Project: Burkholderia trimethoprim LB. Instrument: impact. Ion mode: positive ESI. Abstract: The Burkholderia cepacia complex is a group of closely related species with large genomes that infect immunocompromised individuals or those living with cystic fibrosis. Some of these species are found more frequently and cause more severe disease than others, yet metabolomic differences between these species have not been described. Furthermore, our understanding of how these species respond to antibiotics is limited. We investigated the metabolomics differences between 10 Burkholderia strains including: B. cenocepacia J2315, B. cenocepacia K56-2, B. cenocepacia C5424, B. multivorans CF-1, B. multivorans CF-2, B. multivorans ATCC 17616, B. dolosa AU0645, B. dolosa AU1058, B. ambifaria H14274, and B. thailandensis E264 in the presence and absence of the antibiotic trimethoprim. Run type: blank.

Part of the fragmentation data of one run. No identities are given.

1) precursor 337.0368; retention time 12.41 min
mz <- c(112.990, 131.001, 132.005, 149.011, 151.007, 169.017, 244.994, 263.005)
intensity <- c(4, 100, 3, 21, 61, 10, 52, 25)

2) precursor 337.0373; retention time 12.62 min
mz <- c(131.001, 132.004, 149.012, 151.007, 169.018, 244.994, 263.004)
intensity <- c(100, 4, 26, 62, 15, 55, 30)

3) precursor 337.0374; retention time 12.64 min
mz <- c(112.990, 131.001, 149.011, 151.007, 169.018, 244.994, 263.004)
intensity <- c(4, 100, 29, 66, 11, 57, 24)

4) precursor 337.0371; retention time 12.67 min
mz <- c(112.991, 131.001, 149.011, 151.007, 169.018, 223.047, 244.994, 263.004)
intensity <- c(4, 100, 23, 64, 15, 4, 58, 30)

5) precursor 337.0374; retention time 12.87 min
mz <- c(112.990, 131.001, 132.004, 149.011, 151.007, 169.018, 244.994, 245.997, 263.004)
intensity <- c(7, 100, 5, 31, 77, 16, 62, 4, 29)

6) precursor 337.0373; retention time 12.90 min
mz <- c(98.974, 112.990, 131.001, 132.005, 149.012, 151.007, 169.018, 223.048, 244.994, 263.004)
intensity <- c(3, 4, 100, 3, 27, 65, 9, 3, 49, 29)

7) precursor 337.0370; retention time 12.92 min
mz <- c(98.974, 112.990, 131.001, 149.011, 151.007, 169.017, 223.048, 244.994, 263.004)
intensity <- c(3, 6, 100, 23, 70, 11, 4, 55, 23)

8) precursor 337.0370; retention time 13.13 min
mz <- c(131.001, 132.005, 149.012, 151.007, 169.018, 244.994, 263.005)
intensity <- c(100, 4, 26, 68, 14, 60, 27)

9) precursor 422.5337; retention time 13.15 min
mz <- c(82.979, 86.974, 98.975, 100.990, 112.027, 112.991, 131.001, 132.004, 149.012, 182.950)
intensity <- c(15, 6, 14, 8, 5, 21, 100, 6, 19, 6)

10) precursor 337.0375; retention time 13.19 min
mz <- c(112.990, 131.001, 132.003, 149.011, 151.007, 169.017, 244.993, 263.004)
intensity <- c(5, 100, 5, 25, 63, 11, 64, 24)

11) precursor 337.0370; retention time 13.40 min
mz <- c(112.990, 131.001, 132.004, 149.011, 151.007, 169.019, 244.994, 263.004)
intensity <- c(4, 100, 3, 25, 55, 9, 47, 26)

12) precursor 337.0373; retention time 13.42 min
mz <- c(112.990, 131.001, 149.011, 151.007, 167.021, 169.018, 244.994, 263.005)
intensity <- c(4, 100, 21, 63, 4, 13, 48, 28)

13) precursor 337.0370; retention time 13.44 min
mz <- c(112.991, 131.001, 132.004, 149.011, 151.007, 167.023, 169.018, 244.994, 263.005)
intensity <- c(5, 100, 4, 26, 58, 4, 14, 47, 26)

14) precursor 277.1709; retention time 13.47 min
mz <- c(66.003, 75.007, 81.008, 82.979, 84.013, 90.013, 93.018, 99.018, 103.021, 112.026, 112.989, 121.031, 130.999, 231.144)
intensity <- c(16, 12, 7, 5, 12, 11, 12, 9, 8, 100, 7, 10, 9, 8)
